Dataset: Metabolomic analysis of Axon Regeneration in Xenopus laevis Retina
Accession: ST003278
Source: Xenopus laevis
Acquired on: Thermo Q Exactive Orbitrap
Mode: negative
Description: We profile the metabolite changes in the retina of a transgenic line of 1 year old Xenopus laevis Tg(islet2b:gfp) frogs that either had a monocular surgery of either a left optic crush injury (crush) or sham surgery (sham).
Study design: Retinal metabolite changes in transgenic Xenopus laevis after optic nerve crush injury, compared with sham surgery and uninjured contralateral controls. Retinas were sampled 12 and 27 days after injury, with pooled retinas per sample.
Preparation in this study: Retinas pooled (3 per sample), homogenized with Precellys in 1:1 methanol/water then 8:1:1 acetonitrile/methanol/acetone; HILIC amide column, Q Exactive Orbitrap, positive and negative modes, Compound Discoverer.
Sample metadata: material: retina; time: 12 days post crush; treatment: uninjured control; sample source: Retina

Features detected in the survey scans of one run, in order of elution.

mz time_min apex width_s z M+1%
149.912 1.44 8.9e3 4 - -
258.916 1.44 8.4e3 7 - -
264.935 1.44 7.9e3 5 - -
242.887 1.44 7.2e3 5 - -
115.003 1.44 7.0e3 12 - -
179.902 1.44 6.9e3 10 - -
153.899 1.44 6.4e3 4 - -
195.805 1.44 6.3e3 17 - -
226.909 1.44 6.3e3 7 - -
201.821 1.44 6.0e3 8 - -
103.919 1.44 5.7e3 3 - -
209.918 1.44 5.3e3 7 - -
179.841 1.44 5.2e3 5 - -
259.878 1.44 5.0e3 16 - -
175.980 1.44 5.0e3 12 - -
156.872 1.44 5.0e3 7 - -
281.126 1.44 4.9e3 7 - -
312.172 1.44 3.9e3 16 - -
112.982 1.44 3.8e3 9 - -
529.642 1.44 3.5e3 6 - -
231.810 1.44 3.4e3 14 - -
211.921 1.44 3.4e3 10 - -
226.831 1.44 3.2e3 12 - -
277.131 1.46 3.1e4 18 1 15
197.812 1.46 2.0e4 9 - -
422.230 1.46 2.0e4 24 - -
68.994 1.46 1.8e4 13 - -
144.991 1.46 1.6e4 7 - -
236.081 1.46 1.5e4 5 - -
173.084 1.46 1.2e4 6 - -
408.179 1.46 7.5e3 5 - -
246.895 1.46 4.5e3 6 - -
87.721 1.46 3.4e3 8 - -
182.874 1.48 4.3e3 8 - -
172.083 1.49 6.7e3 6 - -
251.846 1.55 6.2e4 12 - -
224.803 1.55 4.6e4 9 - -
213.883 1.55 3.7e4 12 - -
186.103 1.55 2.5e4 10 - -
168.886 1.55 2.4e4 7 - -
188.894 1.55 2.3e4 12 - -
249.099 1.55 2.2e4 12 - -
276.868 1.55 1.6e4 12 - -
199.886 1.55 1.3e4 5 - -
122.893 1.55 1.3e4 7 - -
105.959 1.55 1.3e4 4 - -
173.084 1.55 1.2e4 10 - -
228.821 1.55 1.1e4 14 - -
176.836 1.55 1.0e4 17 - -
210.867 1.55 1.0e4 7 - -
199.799 1.55 9.7e3 7 - -
178.833 1.55 9.5e3 13 - -
170.883 1.55 6.5e3 5 - -
179.841 1.55 5.8e3 5 - -
278.865 1.55 5.4e3 12 - -
124.890 1.55 4.9e3 7 - -
595.325 1.55 4.9e3 10 - -
184.902 1.55 4.0e3 23 - -
103.919 1.55 3.6e3 9 - -
156.873 1.55 3.6e3 7 - -
87.723 1.55 3.3e3 8 - -
321.103 1.55 3.2e3 4 - -
139.001 1.56 6.4e4 5 - -
224.908 1.56 5.7e4 5 - -
209.833 1.56 4.5e4 4 - -
188.861 1.56 3.0e4 5 - -
220.834 1.56 2.9e4 5 - -
141.867 1.56 2.8e4 12 - -
142.896 1.56 2.4e4 12 - -
263.115 1.56 2.3e4 12 1 13
135.004 1.56 2.3e4 5 - -
189.931 1.56 2.3e4 7 - -
159.886 1.56 2.0e4 10 - -
124.983 1.56 1.9e4 4 - -
143.864 1.56 1.8e4 12 - -
138.005 1.56 1.8e4 10 - -
247.892 1.56 1.5e4 8 - -
232.858 1.56 1.3e4 5 - -
253.843 1.56 1.3e4 6 - -
223.912 1.56 9.5e3 4 - -
234.855 1.56 9.4e3 5 - -
189.864 1.56 8.4e3 4 - -
218.881 1.56 7.8e3 5 - -
244.897 1.56 7.1e3 7 - -
157.862 1.56 6.9e3 12 - -
226.909 1.56 6.7e3 12 - -
156.056 1.56 6.6e3 10 - -
247.853 1.56 6.4e3 5 - -
163.846 1.56 6.3e3 12 - -
231.943 1.56 5.8e3 10 - -
211.831 1.56 5.3e3 4 - -
216.821 1.56 4.8e3 6 - -
228.904 1.56 4.5e3 5 - -
242.903 1.56 4.4e3 18 - -
87.716 1.56 4.2e3 12 - -
237.090 1.56 4.2e3 18 - -
165.018 1.56 4.0e3 15 - -
187.855 1.56 3.6e3 9 - -
289.744 1.56 3.4e3 8 - -
180.899 1.62 2.7e4 7 - -
105.959 1.62 1.5e4 4 - -
384.935 1.62 1.0e4 7 - -
145.949 1.62 1.0e4 15 - -
170.943 1.62 9.7e3 10 - -
179.841 1.62 7.2e3 4 - -
275.906 1.62 5.4e3 12 - -
126.904 1.62 3.8e3 8 - -
195.894 1.62 3.4e3 12 - -
153.899 1.63 5.6e3 13 - -
194.855 1.63 4.7e3 38 - -
200.871 1.63 4.0e3 47 - -
207.918 1.67 6.2e4 4 - -
197.889 1.67 5.6e4 4 - -
248.960 1.67 5.0e4 4 - -
257.819 1.67 4.6e4 10 - -
128.958 1.67 4.2e4 4 - -
186.001 1.67 4.0e4 4 - -
159.878 1.67 3.9e4 12 - -
119.946 1.67 3.5e4 4 - -
186.103 1.67 3.5e4 8 - -
146.938 1.67 3.3e4 4 - -
142.896 1.67 2.6e4 5 - -
316.948 1.67 2.3e4 4 - -
161.875 1.67 2.3e4 12 - -
158.846 1.67 1.9e4 17 - -
138.005 1.67 1.9e4 6 - -
195.815 1.67 1.8e4 9 - -
197.963 1.67 1.7e4 5 - -
231.931 1.67 1.6e4 6 - -
206.921 1.67 1.6e4 4 - -
186.863 1.67 1.4e4 4 - -
214.874 1.67 1.3e4 12 - -
192.928 1.67 1.2e4 6 - -
182.896 1.67 1.2e4 14 - -
196.946 1.67 1.2e4 9 - -
121.943 1.67 1.1e4 12 - -
203.844 1.67 1.1e4 7 - -
179.902 1.67 1.0e4 5 - -
238.931 1.67 1.0e4 10 - -
177.844 1.67 1.0e4 4 - -
161.884 1.67 9.9e3 4 - -
188.932 1.67 9.7e3 7 - -
160.022 1.67 9.6e3 12 - -
332.922 1.67 9.3e3 7 - -
265.951 1.67 8.7e3 12 - -
108.934 1.67 8.0e3 7 - -
209.918 1.67 7.7e3 10 - -
172.083 1.67 7.3e3 5 - -
126.880 1.67 7.0e3 9 - -
161.849 1.67 6.9e3 12 - -
281.126 1.67 6.3e3 4 - -
252.916 1.67 6.2e3 6 - -
452.923 1.67 5.7e3 13 - -
145.941 1.67 5.4e3 10 - -
145.050 1.67 5.3e3 10 - -
118.930 1.67 5.3e3 12 - -
158.870 1.67 4.9e3 14 - -
181.899 1.67 4.8e3 14 - -
249.892 1.67 4.6e3 13 - -
217.874 1.67 4.3e3 12 - -
395.140 1.67 4.2e3 10 - -
195.783 1.67 4.0e3 4 - -
156.872 1.67 3.9e3 10 - -
87.719 1.67 3.9e3 16 - -
158.875 1.67 3.4e3 13 - -
490.072 1.67 3.4e3 22 - -
267.953 1.67 3.4e3 9 - -
87.721 1.67 3.3e3 19 - -
130.957 1.67 3.3e3 7 - -
144.991 1.69 2.3e4 9 - -
82.953 1.70 5.9e3 6 - -
195.806 1.72 1.2e4 22 - -
195.816 1.76 1.3e4 9 - -
199.799 1.76 8.4e3 9 - -
160.838 1.76 6.1e3 15 - -
197.815 1.76 5.4e3 14 - -
195.819 1.76 4.1e3 13 - -
180.972 1.79 6.3e4 4 - -
162.981 1.79 6.1e4 20 - -
129.975 1.79 5.7e4 4 - -
82.971 1.79 5.5e4 14 - -
146.965 1.79 4.6e4 4 - -
248.960 1.79 3.6e4 4 - -
316.948 1.79 2.0e4 4 - -
119.946 1.79 1.6e4 4 - -
135.970 1.79 1.5e4 19 - -
258.916 1.79 6.1e3 6 - -
389.120 1.79 5.5e3 16 - -
238.932 1.79 5.5e3 5 - -
362.101 1.79 4.7e3 6 - -
156.996 1.79 4.7e3 5 - -
161.864 1.79 3.9e3 8 - -
194.924 1.79 3.8e3 4 - -
342.229 1.79 3.4e3 42 - -
308.171 1.79 3.1e3 6 - -
123.901 1.81 6.6e4 4 - -
227.793 1.81 6.5e4 6 - -
244.807 1.81 6.4e4 6 - -
212.884 1.81 6.3e4 5 - -
185.865 1.81 5.7e4 5 - -
246.805 1.81 5.5e4 5 - -
164.004 1.81 4.3e4 21 - -
186.103 1.81 4.0e4 5 - -
186.001 1.81 3.8e4 4 - -
128.958 1.81 3.6e4 3 - -
180.899 1.81 3.4e4 5 - -
255.822 1.81 3.1e4 6 - -
203.799 1.81 3.0e4 28 - -
142.896 1.81 3.0e4 9 - -
207.918 1.81 2.9e4 4 - -
200.119 1.81 2.9e4 21 - -
197.803 1.81 2.6e4 8 - -
68.994 1.81 2.5e4 23 - -
305.963 1.81 2.5e4 5 1 17
159.878 1.81 2.4e4 5 - -
141.867 1.81 2.3e4 5 - -
170.870 1.81 2.2e4 5 - -
213.883 1.81 2.1e4 4 - -
138.005 1.81 2.0e4 7 - -
312.731 1.81 2.0e4 7 - -
248.802 1.81 1.9e4 6 - -
195.806 1.81 1.9e4 14 - -
146.938 1.81 1.8e4 4 - -
102.956 1.81 1.8e4 5 - -
314.729 1.81 1.7e4 6 - -
172.867 1.81 1.5e4 7 - -
594.322 1.81 1.5e4 6 - -
253.773 1.81 1.4e4 4 - -
372.130 1.81 1.4e4 5 - -
159.886 1.81 1.4e4 5 - -
391.189 1.81 1.4e4 4 - -
143.864 1.81 1.4e4 5 - -
132.869 1.81 1.3e4 15 - -
255.771 1.81 1.2e4 4 - -
384.936 1.81 1.2e4 4 - -
310.733 1.81 1.1e4 5 - -
118.013 1.81 1.1e4 12 - -
152.924 1.81 1.1e4 5 - -
229.791 1.81 1.0e4 6 - -
179.902 1.81 9.5e3 5 - -
135.075 1.81 9.4e3 7 - -
264.934 1.81 9.1e3 6 - -
174.094 1.81 8.8e3 5 - -
166.832 1.81 8.6e3 6 - -
378.150 1.81 8.2e3 8 - -
260.141 1.81 8.2e3 5 - -
257.768 1.81 7.9e3 4 - -
111.019 1.81 7.9e3 8 - -
315.734 1.81 7.9e3 5 - -
316.727 1.81 7.2e3 5 - -
133.991 1.81 7.2e3 5 - -
210.883 1.81 6.7e3 5 - -
287.078 1.81 6.5e3 6 - -
203.844 1.81 6.3e3 8 - -
309.958 1.81 6.0e3 8 - -
250.800 1.81 5.8e3 5 - -
368.084 1.81 5.7e3 4 - -
339.200 1.81 5.6e3 5 - -
211.830 1.81 5.4e3 5 - -
179.841 1.81 5.3e3 6 - -
383.157 1.81 5.2e3 5 - -
236.759 1.81 5.0e3 8 - -
423.223 1.81 4.7e3 23 - -
156.873 1.81 4.7e3 3 - -
169.873 1.81 4.4e3 15 - -
89.023 1.81 4.3e3 4 - -
281.126 1.81 4.2e3 8 - -
217.865 1.81 4.0e3 6 - -
115.002 1.81 4.0e3 6 - -
161.884 1.81 3.9e3 7 - -
789.432 1.81 3.8e3 9 - -
174.864 1.81 3.7e3 13 - -
317.732 1.81 3.5e3 3 - -
219.090 1.81 3.5e3 5 - -
337.081 1.81 3.2e3 7 - -
87.716 1.81 3.2e3 10 - -
288.088 1.81 3.2e3 6 - -
144.991 1.83 3.3e4 5 - -
171.831 1.88 3.0e3 30 - -
138.004 1.91 1.6e4 4 - -
172.083 1.91 9.7e3 7 - -
156.056 1.91 5.9e3 7 - -
160.867 1.91 4.5e3 24 - -
287.705 1.93 3.9e4 5 - -
252.014 1.93 3.4e4 5 - -
283.710 1.93 1.8e4 5 - -
331.655 1.93 1.4e4 4 - -
289.703 1.93 1.3e4 5 - -
78.918 1.93 1.3e4 5 - -
329.657 1.93 1.3e4 4 - -
375.605 1.93 8.9e3 4 - -
377.603 1.93 5.2e3 6 - -
333.653 1.93 4.8e3 5 - -
180.972 1.97 6.4e4 4 - -
196.811 1.97 6.0e4 14 - -
191.854 1.97 5.7e4 5 - -
129.975 1.97 4.6e4 4 - -
123.901 1.97 4.6e4 7 - -
185.865 1.97 3.9e4 4 - -
248.960 1.97 3.3e4 4 - -
146.965 1.97 3.1e4 4 - -
186.001 1.97 3.1e4 8 - -
180.899 1.97 2.9e4 5 - -
128.958 1.97 2.9e4 4 - -
212.884 1.97 2.3e4 8 - -
197.889 1.97 1.9e4 8 - -
316.948 1.97 1.9e4 4 - -
102.956 1.97 1.8e4 4 - -
119.946 1.97 1.5e4 4 - -
325.184 1.97 1.4e4 4 1 30
112.982 1.97 1.2e4 10 - -
182.810 1.97 1.2e4 7 - -
132.870 1.97 1.2e4 6 - -
161.875 1.97 1.0e4 8 - -
264.935 1.97 9.6e3 23 - -
172.082 1.97 7.8e3 4 - -
170.943 1.97 7.2e3 9 - -
408.179 1.97 6.4e3 10 - -
253.773 1.97 5.6e3 9 - -
132.863 1.97 5.4e3 5 - -
452.923 1.97 5.2e3 9 - -
222.804 1.97 5.1e3 7 - -
199.797 1.97 4.8e3 5 - -
211.830 1.97 4.7e3 7 - -
216.821 1.97 4.2e3 7 - -
197.836 1.97 4.1e3 9 - -
176.836 1.97 3.9e3 10 - -
160.022 1.97 3.5e3 9 - -
148.905 1.97 3.3e3 8 - -
210.867 1.97 3.2e3 16 - -
249.942 1.97 3.2e3 13 - -
68.994 1.98 3.6e4 16 - -
194.988 1.98 2.7e4 15 - -
173.084 1.98 2.4e4 15 - -
135.970 1.98 1.7e4 10 - -
199.823 1.98 1.4e4 5 - -
172.090 1.98 1.2e4 10 - -
177.865 1.98 1.0e4 34 - -
179.862 1.98 9.2e3 5 - -
146.907 1.98 8.4e3 7 - -
135.075 1.98 8.2e3 7 - -
158.870 1.98 8.2e3 18 - -
195.817 1.98 6.9e3 12 - -
139.896 1.98 6.2e3 7 - -
100.903 1.98 5.6e3 9 - -
159.866 1.98 5.0e3 9 - -
264.135 1.98 4.9e3 5 - -
321.103 1.98 4.8e3 7 - -
156.872 1.98 3.6e3 10 - -
167.836 2.00 9.5e3 62 - -
169.833 2.00 7.3e3 43 - -
203.819 2.00 5.3e3 13 - -
82.953 2.02 1.6e4 9 - -
201.821 2.04 6.5e4 3 - -
186.103 2.04 6.1e4 10 - -
159.869 2.04 6.1e4 3 - -
200.119 2.04 5.0e4 17 - -
164.004 2.04 4.8e4 9 - -
185.865 2.04 4.7e4 3 - -
255.822 2.04 4.1e4 4 - -
142.896 2.04 4.1e4 12 - -
257.819 2.04 4.0e4 4 - -
186.001 2.04 3.8e4 5 - -
114.016 2.04 3.5e4 10 - -
170.870 2.04 3.4e4 4 - -
146.938 2.04 3.0e4 4 - -
146.965 2.04 2.5e4 4 - -
224.803 2.04 2.3e4 4 - -
138.005 2.04 2.3e4 7 - -
159.878 2.04 2.1e4 4 - -
105.959 2.04 2.1e4 5 - -
141.867 2.04 2.1e4 4 - -
207.918 2.04 2.1e4 4 - -
197.813 2.04 2.0e4 6 - -
172.867 2.04 1.9e4 5 - -
166.832 2.04 1.5e4 4 - -
182.896 2.04 1.4e4 4 - -
172.083 2.04 1.3e4 6 - -
236.081 2.04 1.3e4 8 - -
156.056 2.04 1.3e4 4 - -
143.864 2.04 1.2e4 9 - -
381.160 2.04 1.2e4 13 - -
152.925 2.04 1.2e4 28 - -
118.013 2.04 1.1e4 4 - -
259.816 2.04 1.1e4 8 - -
179.902 2.04 9.4e3 4 - -
309.959 2.04 8.0e3 4 - -
210.884 2.04 7.9e3 8 - -
197.814 2.04 7.9e3 4 - -
188.933 2.04 7.1e3 4 - -
199.886 2.04 6.2e3 4 - -
231.071 2.04 6.2e3 8 - -
276.714 2.04 6.2e3 7 - -
186.863 2.04 5.8e3 10 - -
111.019 2.04 5.7e3 9 - -
248.887 2.04 5.2e3 8 - -
145.050 2.04 4.9e3 9 - -
789.449 2.04 4.6e3 6 - -
256.822 2.04 4.1e3 6 - -
274.716 2.04 3.6e3 6 - -
